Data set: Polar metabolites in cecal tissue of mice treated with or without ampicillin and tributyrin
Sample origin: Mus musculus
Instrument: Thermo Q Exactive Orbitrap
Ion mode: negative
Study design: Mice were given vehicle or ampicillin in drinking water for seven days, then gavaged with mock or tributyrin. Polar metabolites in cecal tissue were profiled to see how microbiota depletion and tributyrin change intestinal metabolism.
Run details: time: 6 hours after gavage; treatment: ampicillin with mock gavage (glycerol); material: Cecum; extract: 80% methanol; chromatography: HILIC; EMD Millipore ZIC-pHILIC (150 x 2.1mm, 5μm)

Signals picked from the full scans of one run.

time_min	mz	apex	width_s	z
2.42	199.170	9.6e5	11	1
2.42	185.155	6.7e5	13	1
2.42	621.401	4.8e5	18	1
2.45	311.223	8.4e5	13	1
2.45	507.272	6.7e5	13	1
2.45	869.556	4.2e5	13	-
2.48	483.273	7.9e5	14	1
2.51	171.139	8.9e6	13	1
2.51	857.518	8.4e6	18	1
2.54	861.549	5.6e6	18	1
2.54	859.533	5.0e6	16	1
2.54	855.503	1.9e6	16	1
2.54	838.560	1.2e6	24	-
2.57	833.519	9.9e6	16	-
2.57	834.526	8.8e6	20	1
2.57	810.529	4.5e6	20	1
2.57	831.504	7.7e5	16	1
2.60	808.511	6.7e5	20	1
2.60	839.564	6.3e5	24	-
2.63	786.530	4.2e6	22	1
2.63	807.503	6.5e5	18	-
2.63	784.514	4.9e5	20	1
2.66	788.545	5.6e6	25	1
2.66	760.514	8.5e5	20	1
2.69	157.123	4.8e6	9	1
2.72	151.040	1.1e6	11	1
2.75	270.117	8.6e5	11	1
2.75	747.566	4.6e6	16	1
2.75	763.561	1.9e6	16	1
2.75	616.471	4.0e5	16	1
2.78	107.044	3.8e5	18	-
2.78	439.187	4.1e5	13	1
2.81	143.108	6.2e6	7	1
2.81	579.390	2.8e6	9	1
2.81	577.375	3.8e5	11	1
2.84	121.030	9.9e5	9	-
2.84	258.117	5.3e5	9	1
2.84	498.290	3.2e6	7	1
2.84	512.268	3.0e6	9	1
2.84	554.315	2.2e6	7	1
2.84	508.341	1.4e6	9	1
2.84	612.331	6.6e5	7	1
2.84	506.325	5.2e5	11	1
2.84	604.326	4.9e5	9	1
2.84	496.274	4.4e5	9	1
2.87	115.076	8.4e6	7	1
2.87	248.080	2.5e6	7	2
2.87	112.986	1.6e6	7	1
2.87	129.092	1.4e6	7	-
2.87	242.176	1.0e6	7	1
2.87	145.087	7.8e5	7	-
2.87	129.056	7.2e5	7	-
2.87	171.103	6.5e5	7	-
2.87	138.020	5.3e5	7	-
2.87	241.072	4.7e5	7	2
2.87	154.087	4.6e5	7	-
2.87	225.017	4.4e5	7	-
2.87	188.039	4.4e5	7	-
2.87	540.331	6.1e7	7	1
2.87	514.284	5.6e7	7	1
2.87	568.362	3.3e7	9	1
2.87	500.278	2.2e7	7	1
2.87	556.325	1.7e7	9	1
2.87	478.294	1.6e7	7	1
2.87	480.310	1.1e7	9	1
2.87	584.357	8.4e6	11	1
2.87	564.331	8.2e6	7	1
2.87	566.347	7.8e6	9	1
2.87	524.278	7.4e6	7	1
2.87	452.278	6.9e6	9	1
2.87	476.278	6.8e6	7	1
2.87	599.320	5.3e6	7	1
2.87	464.315	5.2e6	9	1
2.87	498.263	5.1e6	7	1
2.87	595.289	4.3e6	7	1
2.87	597.305	2.8e6	7	1
2.87	462.299	2.8e6	7	1
2.87	619.289	2.7e6	7	1
2.87	571.289	2.5e6	7	1
2.87	580.326	2.3e6	7	1
2.87	582.341	1.9e6	11	1
2.87	588.331	1.8e6	9	1
2.87	528.310	1.7e6	7	1
2.87	450.263	1.3e6	9	1
2.87	554.346	1.3e6	7	1
2.87	483.116	1.2e6	7	1
2.87	538.315	1.1e6	7	1
2.87	621.304	9.9e5	7	-
2.87	553.307	9.5e5	7	-
2.87	502.294	9.3e5	7	1
2.87	494.325	9.1e5	9	1
2.87	552.312	8.9e5	9	-
2.87	438.300	8.8e5	6	1
2.87	526.351	8.3e5	7	1
2.87	643.289	8.0e5	7	-
2.87	631.385	7.6e5	7	1
2.87	795.455	7.0e5	7	1
2.87	492.346	6.9e5	9	1
2.87	512.298	6.7e5	7	-
2.87	570.342	6.2e5	9	1
2.87	504.310	5.7e5	7	1
2.87	579.323	5.6e5	5	-
2.87	497.167	5.2e5	9	1
2.87	617.274	5.0e5	5	1
2.87	526.315	4.7e5	7	1
2.87	463.283	4.6e5	11	-
2.87	466.294	4.6e5	5	1
2.87	765.443	4.3e5	9	1
2.87	438.272	4.3e5	9	1
2.87	449.327	4.1e5	9	1
2.89	237.124	2.0e6	9	1
2.89	269.045	1.3e6	7	1
2.89	253.050	1.1e6	9	1
2.89	149.001	8.3e5	7	1
2.89	202.108	7.0e5	9	1
2.89	348.102	6.2e5	7	1
2.90	524.299	2.9e6	7	1
2.90	522.284	1.8e6	7	1
2.90	466.331	1.1e6	9	1
2.90	530.279	9.3e5	9	1
2.90	544.306	9.0e5	7	1
2.90	570.321	4.0e5	7	-
3.04	89.024	7.8e5	122	-
3.23	75.009	1.5e7	42	-
3.32	112.052	5.1e5	104	1
3.38	134.047	4.0e5	33	-
3.59	349.002	7.8e6	17	1
3.59	269.045	3.8e5	35	1
3.87	98.949	2.8e6	11	-
3.87	100.946	8.7e5	11	-
3.90	107.036	2.2e6	17	1
3.90	145.052	8.3e5	15	1
3.90	107.044	7.0e5	15	-
3.90	121.052	5.2e5	11	-
3.90	133.052	4.9e5	11	-
3.90	118.041	3.9e5	17	-
3.96	112.986	2.4e6	11	1
3.96	68.996	4.1e5	11	-
4.18	857.518	2.7e6	41	1
4.18	855.503	6.6e5	37	-
4.24	333.007	7.5e6	18	1
4.28	861.549	2.1e6	42	1
4.28	859.533	1.8e6	42	1
4.30	188.039	1.2e6	13	1
4.30	114.936	6.8e5	13	-
4.30	182.046	4.7e5	13	1
4.37	833.519	3.7e6	39	-
4.40	834.526	3.6e6	39	1
4.40	838.560	5.4e5	51	1
4.42	106.041	1.9e7	9	1
4.42	83.025	4.2e6	37	1
4.42	107.036	2.8e6	9	1
4.42	116.907	1.8e6	11	1
4.42	82.041	1.4e6	17	1
4.42	109.041	1.4e6	20	-
4.42	65.014	1.3e6	7	-
4.42	110.036	1.3e6	11	1
4.42	92.026	1.2e6	9	1
4.42	145.052	9.7e5	9	1
4.42	91.030	9.4e5	9	1
4.42	132.057	8.9e5	18	1
4.42	68.014	7.7e5	13	-
4.42	66.010	6.8e5	7	-
4.42	133.052	6.6e5	9	1
4.42	121.052	6.5e5	9	-
4.42	120.057	6.3e5	9	1
4.42	65.998	6.3e5	24	-
4.42	120.901	5.5e5	11	-
4.42	131.036	5.4e5	9	-
4.42	82.030	5.3e5	17	-
4.42	118.041	5.1e5	7	1
4.42	130.041	5.0e5	9	1
4.42	134.036	3.9e5	22	1
4.42	69.009	3.9e5	15	-
4.42	147.068	3.8e5	9	-
4.45	185.028	3.9e5	24	-
4.49	99.020	4.1e5	37	-
4.52	810.529	1.9e6	51	1
4.55	91.030	4.1e5	22	-
4.58	180.034	4.5e5	11	1
4.67	207.012	7.6e6	13	1
4.70	135.971	5.2e5	9	-
4.73	253.051	9.1e5	13	1
4.73	129.056	7.3e5	13	1
4.73	199.007	6.5e5	7	1
4.76	115.076	3.1e6	11	1
4.77	568.362	9.1e6	11	1
4.77	584.357	5.2e6	11	1
4.77	498.289	3.2e6	11	1
4.77	579.390	1.8e6	13	1
4.77	582.341	1.2e6	11	1
4.79	174.023	1.3e6	7	1
4.79	137.024	5.8e5	7	-
4.80	540.330	2.6e7	9	1
4.80	556.325	1.2e7	9	1
4.80	564.331	2.7e6	9	1
4.80	566.346	2.3e6	11	1
4.80	554.315	2.1e6	9	1
4.80	512.268	1.7e6	11	1
4.80	580.326	1.4e6	11	1
4.80	494.325	5.8e5	9	1
4.80	483.116	5.6e5	18	1
4.80	588.331	4.6e5	9	1
4.80	508.340	4.2e5	11	1
4.80	554.346	4.1e5	11	1
4.80	511.274	4.1e5	9	-
4.80	531.299	3.9e5	9	1
4.82	248.080	4.5e6	9	2
4.82	183.066	4.0e6	7	1
4.82	237.124	1.7e6	7	1
4.82	219.015	1.7e6	7	1
4.82	242.176	8.1e5	7	1
4.82	121.041	7.7e5	7	-
4.82	255.088	6.8e5	9	2
4.82	171.012	6.4e5	7	-
4.82	181.992	5.8e5	7	-
4.82	187.061	5.2e5	7	-
4.82	131.071	4.7e5	7	-
4.82	149.061	4.1e5	9	1
4.82	202.054	3.8e5	7	1
4.82	514.284	4.2e7	9	1
4.82	500.278	1.9e7	9	1
4.82	478.294	1.4e7	9	1
4.82	524.278	6.5e6	7	1
4.82	476.278	5.9e6	9	1
4.82	464.314	4.1e6	9	1
4.82	498.263	4.1e6	9	1
4.82	462.299	2.3e6	9	1
4.82	528.310	1.3e6	9	1
4.82	526.295	1.1e6	7	1
4.82	502.294	8.4e5	9	1
4.82	538.315	5.9e5	7	1
4.82	492.346	4.5e5	14	1
4.82	510.253	4.2e5	9	1
4.85	129.019	2.3e6	7	1
4.85	111.009	6.6e5	7	-
4.85	99.009	4.9e5	7	-
4.85	205.035	4.0e5	7	-
4.85	480.310	8.3e6	9	1
4.85	452.278	6.1e6	7	1
4.85	450.263	1.3e6	7	1
4.85	497.167	1.1e6	11	1
4.85	438.299	9.5e5	9	1
4.85	466.331	9.3e5	11	1
4.85	619.289	6.3e5	11	-
4.85	449.327	5.6e5	9	1
4.88	101.061	8.7e5	9	1
4.88	788.545	3.9e6	38	1
4.88	786.529	2.3e6	40	1
4.88	760.514	5.6e5	33	1
4.91	125.036	1.8e6	13	1
4.91	60.009	1.4e6	72	-
4.94	151.051	9.0e5	11	1
5.41	458.003	4.1e5	26	1
5.43	106.041	1.5e7	7	1
5.43	107.036	2.3e6	7	-
5.43	145.052	8.7e5	7	-
5.43	91.030	7.5e5	7	1
5.43	120.057	5.9e5	7	1
5.43	121.052	5.7e5	7	-
5.43	133.052	5.0e5	7	-
5.43	130.041	4.2e5	7	-
5.43	118.041	4.0e5	7	-
5.43	82.030	4.0e5	67	-
5.43	131.036	3.9e5	7	-
5.47	599.320	1.2e6	30	1
5.47	441.013	9.6e5	22	1
5.50	349.002	3.1e6	13	1
5.50	395.007	4.2e5	22	-
5.50	745.017	5.7e5	11	1
5.50	540.969	4.5e5	20	1
5.53	348.102	7.4e5	20	1
5.53	597.305	7.1e5	24	1
5.60	595.289	1.2e6	20	1
5.60	524.299	8.8e5	28	1
5.66	571.289	1.0e6	20	1
5.66	521.006	8.6e5	19	1
5.66	522.284	4.8e5	26	1
5.81	514.284	1.8e7	24	1
5.84	333.007	8.4e5	15	1
5.87	124.991	2.4e6	18	1
5.96	111.020	6.1e7	17	1
5.96	112.017	4.5e5	13	-
5.99	128.010	3.9e5	74	-
6.00	553.306	4.7e5	19	1
6.00	631.385	4.6e5	28	1
6.02	87.045	1.4e6	15	1
6.02	116.929	5.4e5	34	-
6.08	364.997	4.3e5	11	1
6.28	795.454	6.2e5	34	1
6.31	121.029	1.4e6	21	1
6.31	57.975	4.5e5	27	-
6.47	82.041	5.1e5	71	-
6.47	465.322	4.7e5	38	1
6.50	210.008	9.2e5	21	1
6.50	530.279	9.1e5	67	1
6.63	544.307	4.0e5	31	1
6.66	526.296	5.9e5	31	1
6.69	132.057	4.7e5	27	-
6.85	133.992	1.5e6	25	1
7.01	85.030	7.1e5	79	-
7.01	88.040	6.5e5	138	-
7.23	134.047	7.9e6	19	1
7.23	312.095	4.4e6	17	1
7.23	266.089	7.7e5	17	1
7.24	541.172	1.2e6	15	1
7.24	533.186	5.5e5	15	1
7.24	466.102	4.1e5	19	1
7.27	106.041	4.4e6	21	-
7.36	137.036	1.0e6	23	1
7.43	112.052	1.2e6	23	1
7.55	269.045	6.5e5	17	1
7.59	469.101	4.1e5	65	1
7.65	220.101	2.9e6	17	1
7.81	110.976	8.4e5	27	-
7.81	103.040	4.6e5	27	-
7.87	73.029	5.0e5	29	-
7.94	82.954	7.5e5	8	-
8.00	111.020	5.0e6	21	1
8.00	243.062	4.1e6	17	1
8.01	495.118	6.7e5	15	1
8.01	487.132	3.9e5	13	1
8.03	289.068	8.2e5	17	1
8.04	443.075	4.5e5	23	1
8.10	112.052	4.3e5	151	-
8.17	676.338	3.9e5	25	1
8.23	87.009	4.8e5	31	-
8.26	83.025	1.2e6	25	-
8.26	82.041	4.6e5	60	-
8.35	135.031	1.4e7	17	1
8.38	107.036	1.1e6	19	1
8.38	132.057	4.3e5	19	-
8.38	92.026	3.9e5	19	-
8.42	115.004	7.2e5	56	-
8.61	107.036	1.0e6	8	-
8.61	132.057	4.2e5	17	1
8.64	219.014	5.8e5	272	-
8.70	166.054	5.4e5	275	-
8.90	445.078	9.5e5	19	1
9.02	85.030	5.3e5	111	-
9.06	129.019	3.0e6	163	1
9.06	191.020	2.6e6	126	-
9.15	164.072	5.8e6	17	1
9.18	174.099	1.0e6	17	-
9.18	128.010	5.7e5	80	-
9.25	59.014	4.2e5	30	-
9.31	166.018	1.7e6	25	1
9.31	218.103	1.4e6	21	1
9.31	88.040	6.0e5	126	1
9.44	130.087	9.1e6	17	1
9.44	137.104	6.9e5	15	-
9.54	594.241	7.4e5	21	1
9.59	103.040	1.1e6	29	1
9.63	135.031	4.7e5	17	1
9.66	267.073	4.1e6	17	1
9.66	83.025	7.6e5	27	-
9.66	109.041	5.2e5	36	-
9.66	145.052	4.2e5	23	-
9.75	61.988	3.1e7	42	1
9.79	254.015	1.7e6	42	-
9.79	236.005	6.0e5	44	1
9.82	137.104	6.6e5	19	-
9.88	146.966	7.0e5	29	-
10.04	128.010	5.9e5	13	-
10.10	73.002	5.4e5	6	-
10.10	160.061	4.3e5	23	-
10.11	462.192	1.2e6	34	1
10.13	88.997	4.4e5	19	-
10.20	89.024	1.9e8	29	-
10.20	186.045	1.5e6	23	-
10.23	91.029	1.4e6	27	-
10.23	89.052	4.1e5	11	-
10.26	90.028	6.2e6	29	-
10.26	187.042	6.0e6	23	1
10.26	73.002	5.7e5	15	-
10.33	106.041	3.3e6	31	1
10.33	107.036	8.8e5	31	-
10.36	132.057	4.3e5	17	-
10.45	243.062	6.5e5	13	1
10.48	199.038	6.5e5	15	1
10.52	148.044	3.4e6	15	1
10.52	203.082	1.4e6	15	1
10.52	154.058	5.6e5	15	-
10.68	151.026	1.5e7	23	1
11.03	151.061	1.2e6	19	1
11.03	152.002	1.2e6	27	-
11.09	116.072	5.3e6	15	1
11.09	194.103	4.0e6	10	1
11.09	114.056	3.1e6	12	1
11.25	128.010	7.1e6	39	1
11.28	239.077	8.4e5	19	1
11.54	128.035	9.1e6	15	1
11.57	206.103	7.5e5	15	1
11.57	146.082	4.5e5	15	1
11.61	155.010	1.2e6	15	1
11.64	179.056	5.1e5	19	1
11.73	158.978	1.4e6	25	1
11.73	174.956	4.5e5	21	1
11.77	61.988	2.1e6	87	-
11.77	146.046	1.1e6	17	1
